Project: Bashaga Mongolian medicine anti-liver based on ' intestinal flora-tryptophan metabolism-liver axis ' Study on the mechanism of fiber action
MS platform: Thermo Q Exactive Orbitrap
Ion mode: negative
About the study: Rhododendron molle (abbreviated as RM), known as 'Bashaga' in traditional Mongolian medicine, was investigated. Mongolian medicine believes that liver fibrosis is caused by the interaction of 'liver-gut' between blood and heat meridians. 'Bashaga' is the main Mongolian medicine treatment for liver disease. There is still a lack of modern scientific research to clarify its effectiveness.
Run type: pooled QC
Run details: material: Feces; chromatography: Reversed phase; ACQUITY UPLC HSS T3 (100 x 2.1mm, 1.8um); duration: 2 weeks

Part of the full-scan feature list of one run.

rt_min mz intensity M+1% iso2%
11.87 366.9397 2.4e5 - -
11.87 558.9245 1.7e5 - -
11.87 368.9371 8.4e4 - -
11.87 219.8717 3.0e4 - -
11.91 527.3043 5.7e4 - -
11.91 200.9539 4.9e4 - -
11.91 218.9007 3.8e4 - -
11.91 544.8352 3.4e4 - -
11.94 525.3256 1.6e5 - -
11.94 441.9334 7.7e4 - -
11.94 245.0025 5.4e4 - -
11.98 450.8803 7.7e4 - -
11.98 502.8506 6.9e4 - -
11.98 356.9564 6.5e4 - -
11.98 123.9008 5.6e4 - -
11.98 240.9018 5.3e4 - -
11.98 651.2548 5.1e4 - -
11.98 200.8854 4.6e4 - -
11.98 221.8002 4.4e4 - -
11.98 236.9792 4.1e4 - -
11.98 130.0399 3.8e4 - -
11.98 193.9340 3.6e4 - -
11.98 279.0096 2.5e4 - -
11.98 137.9741 2.1e4 - -
12.01 566.2768 1.1e5 35 -
12.01 142.9228 5.5e4 - -
12.01 224.8032 4.8e4 - -
12.01 509.2936 4.7e4 - -
12.01 223.7978 4.5e4 - -
12.01 526.9118 4.2e4 - -
12.01 265.1480 2.2e4 - -
12.05 505.2628 1.5e5 - -
12.05 353.2004 1.4e5 - -
12.05 511.2733 9.7e4 - -
12.05 535.8577 4.6e4 - -
12.05 206.9497 4.3e4 - -
12.08 343.9209 4.0e4 - -
12.08 313.1645 3.6e4 - -
12.12 793.5778 5.3e4 - -
12.12 211.8820 4.2e4 - -
12.15 517.2263 1.6e5 - -
12.15 382.2209 1.4e5 - -
12.15 980.6142 1.1e5 57 -
12.15 479.1542 1.0e5 - -
12.15 639.8405 9.6e4 - -
12.15 173.9647 6.0e4 - -
12.15 360.7146 5.9e4 - -
12.15 587.8273 5.8e4 - -
12.15 488.8806 5.3e4 - -
12.15 467.1989 4.3e4 - -
12.15 809.7945 3.7e4 - -
12.19 245.8896 1.3e5 - -
12.19 475.8815 7.3e4 - -
12.19 241.8987 7.3e4 - -
12.19 243.8824 6.2e4 - -
12.19 190.9372 5.7e4 - -
12.19 362.7143 5.7e4 - -
12.19 672.8049 5.0e4 - -
12.19 963.6247 4.7e4 - -
12.19 266.9847 4.5e4 - -
12.19 305.9264 4.4e4 - -
12.19 161.9093 3.9e4 - -
12.19 668.4733 3.8e4 - -
12.19 513.8756 3.6e4 - -
12.19 211.0257 3.5e4 - -
12.19 114.0084 3.4e4 - -
12.19 322.8938 2.3e4 - -
12.19 705.8130 2.3e4 - -
12.23 175.0252 4.7e4 - -
12.23 507.3142 2.4e4 - -
12.26 158.0349 4.4e4 - -
12.26 248.9728 2.5e4 - -
12.30 132.0191 1.3e5 - -
12.30 552.8980 8.2e4 - -
12.30 106.0398 6.4e4 - -
12.30 143.9210 5.2e4 - -
12.30 149.9859 4.7e4 - -
12.30 133.9985 2.6e4 - -
12.33 226.9087 5.1e5 - -
12.33 137.0232 5.0e5 - -
12.33 126.9038 4.7e5 - -
12.33 161.0095 4.5e5 - -
12.33 216.8799 4.1e5 - -
12.33 249.8916 4.1e5 - -
12.33 115.9151 3.6e5 - -
12.33 220.9481 3.3e5 - -
12.33 326.8343 3.1e5 - -
12.33 356.0469 2.9e5 - -
12.33 121.0283 2.9e5 - -
12.33 186.9050 2.9e5 - -
12.33 118.9255 2.7e5 - -
12.33 218.8758 2.6e5 - -
12.33 826.7862 2.6e5 - -
12.33 228.9041 2.5e5 - -
12.33 184.9139 2.4e5 - -
12.33 328.0519 2.3e5 - -
12.33 247.8987 2.1e5 - -
12.33 137.0093 2.0e5 - -
12.33 169.0146 1.8e5 - -
12.33 221.0815 1.7e5 - -
12.33 264.9443 1.7e5 - -
12.33 218.9056 1.7e5 - -
12.33 196.0257 1.4e5 - -
12.33 159.8858 1.4e5 - -
12.33 116.0241 1.3e5 - -
12.33 115.9536 1.3e5 - -
12.33 365.9026 1.3e5 - -
12.33 346.9300 1.3e5 - -
12.33 150.9904 1.2e5 - -
12.33 221.8741 1.2e5 - -
12.33 253.1444 1.2e5 - -
12.33 511.3096 1.2e5 - -
12.33 152.9203 1.2e5 - -
12.33 188.9031 1.1e5 - -
12.33 223.8718 1.1e5 - -
12.33 193.0862 1.1e5 - -
12.33 132.8666 1.1e5 - -
12.33 165.9156 1.1e5 - -
12.33 181.0708 1.0e5 - -
12.33 605.4785 1.0e5 35 -
12.33 187.0253 1.0e5 - -
12.33 161.8837 9.7e4 - -
12.33 233.1543 9.6e4 - -
12.33 109.0030 9.4e4 - -
12.33 245.8813 8.6e4 - -
12.33 204.9312 8.5e4 - -
12.33 237.8390 8.3e4 - -
12.33 363.9870 8.3e4 - -
12.33 166.0217 8.1e4 - -
12.33 107.0237 7.5e4 - -
12.33 996.7401 7.4e4 - -
12.33 232.8805 7.3e4 - -
12.33 146.0349 7.2e4 - -
12.33 145.0144 7.1e4 - -
12.33 143.0352 7.0e4 - -
12.33 109.9982 6.9e4 - -
12.33 207.9140 6.1e4 - -
12.33 197.0098 4.3e4 - -
12.33 656.4730 3.5e4 - -
12.33 195.9054 3.5e4 - -
12.33 135.0189 3.3e4 - -
12.33 124.9538 3.0e4 - -
12.33 279.0098 3.0e4 - -
12.33 230.8807 2.7e4 - -
12.33 154.0400 2.6e4 - -
12.33 281.9916 2.5e4 - -
12.37 327.2903 3.5e5 - -
12.37 741.8086 3.4e5 - -
12.37 203.0204 1.4e5 - -
12.37 199.9011 1.1e5 - -
12.37 145.9177 8.4e4 - -
12.37 236.8516 6.6e4 - -
12.37 645.8361 6.2e4 - -
12.37 594.4821 6.0e4 - -
12.37 506.2038 5.6e4 - -
12.37 236.9789 4.8e4 - -
12.37 620.8348 2.9e4 - -
12.37 164.0092 2.8e4 - -
12.37 636.4478 2.4e4 - -
12.40 141.0196 1.5e5 - -
12.40 121.9983 1.4e5 - -
12.40 139.9282 1.2e5 - -
12.40 199.0254 1.0e5 - -
12.40 140.0243 9.2e4 - -
12.40 144.0192 8.2e4 - -
12.40 121.0031 7.5e4 - -
12.40 403.9027 7.0e4 - -
12.40 171.0303 6.5e4 - -
12.40 155.0352 3.4e4 - -
12.40 214.9284 3.0e4 - -
12.40 397.2260 3.0e4 - -
12.40 191.0352 2.2e4 - -
12.44 469.8861 2.3e5 - -
12.44 554.8633 1.5e5 - -
12.44 468.1669 1.5e5 - -
12.44 505.2992 9.4e4 - -
12.44 303.8835 9.0e4 - -
12.44 452.8960 8.9e4 - -
12.44 138.9695 5.9e4 - -
12.44 151.9976 2.4e4 - -
12.47 245.9026 3.7e5 - -
12.47 197.9056 3.5e5 - -
12.47 159.9181 2.9e5 - -
12.47 142.9229 2.3e5 - -
12.47 163.9109 1.6e5 - -
12.47 328.8300 9.3e4 - -
12.47 417.8727 7.8e4 - -
12.47 724.8183 7.3e4 - -
12.47 115.9265 5.7e4 - -
12.47 148.0141 2.4e4 - -
12.51 243.8944 4.0e5 - -
12.51 580.9700 3.6e5 - -
12.51 578.9727 3.6e5 - -
12.51 243.8889 1.7e5 - -
12.51 249.9195 1.5e5 - -
12.51 250.8916 1.5e5 - -
12.51 245.8895 1.4e5 - -
12.51 911.7630 1.4e5 - -
12.51 198.9035 1.2e5 - -
12.51 593.4778 8.5e4 - -
12.51 390.9038 7.9e4 - -
12.51 378.1564 6.9e4 - -
12.51 560.8584 5.2e4 - -
12.51 180.8895 5.0e4 - -
12.51 622.8502 4.9e4 - -
12.51 136.0141 4.4e4 - -
12.51 517.2264 2.7e4 - -
12.51 230.9858 2.6e4 - -
12.51 187.9084 2.5e4 - -
12.55 409.2051 4.6e5 - -
12.55 165.9340 4.4e5 - -
12.55 248.8934 3.1e5 - -
12.55 235.8434 1.8e5 - -
12.55 631.5258 9.1e4 - -
12.55 173.9647 7.2e4 - -
12.55 626.7935 6.8e4 - -
12.55 118.0033 6.2e4 - -
12.55 166.9342 5.9e4 - -
12.55 244.0005 5.4e4 - -
12.55 226.9940 3.1e4 - -
12.55 244.9854 2.5e4 - -
12.58 177.9076 1.2e5 - -
12.58 116.9236 1.1e5 - -
12.58 286.8838 8.1e4 - -
12.58 131.0351 5.6e4 - -
12.65 894.7726 5.1e4 - -
12.69 484.8338 4.6e5 - -
12.69 569.8113 3.3e5 17 -
12.69 261.8388 1.0e5 - -
12.69 134.9206 6.5e4 - -
12.69 573.8576 5.8e4 - -
12.69 233.9474 5.7e4 - -
12.69 332.9321 5.1e4 - -
12.69 115.9330 2.2e4 - -
12.72 399.8561 4.6e5 13 -
12.72 652.7461 9.6e4 - -
12.72 824.7427 9.6e4 - -
12.72 909.7202 7.0e4 - -
12.72 144.9281 5.4e4 - -
12.72 663.7234 2.1e4 - -
12.76 236.8167 4.3e5 - -
12.76 235.8196 3.1e5 - -
12.76 654.7889 2.2e5 - -
12.76 739.7658 1.4e5 - -
12.76 237.8167 1.3e5 - -
12.76 200.8507 9.2e4 - -
12.76 423.2573 7.7e4 - -
12.76 603.4949 6.6e4 - -
12.76 228.8533 6.3e4 - -
12.76 200.8678 2.1e4 - -
12.80 666.0594 2.8e5 - -
12.80 134.8955 1.8e5 - -
12.80 232.8250 1.8e5 - -
12.80 200.8853 1.7e5 - -
12.80 598.9161 6.9e4 - -
12.80 299.7763 6.7e4 - -
12.80 153.8675 6.2e4 - -
12.83 253.7936 1.8e5 - -
12.83 216.0125 3.8e4 - -
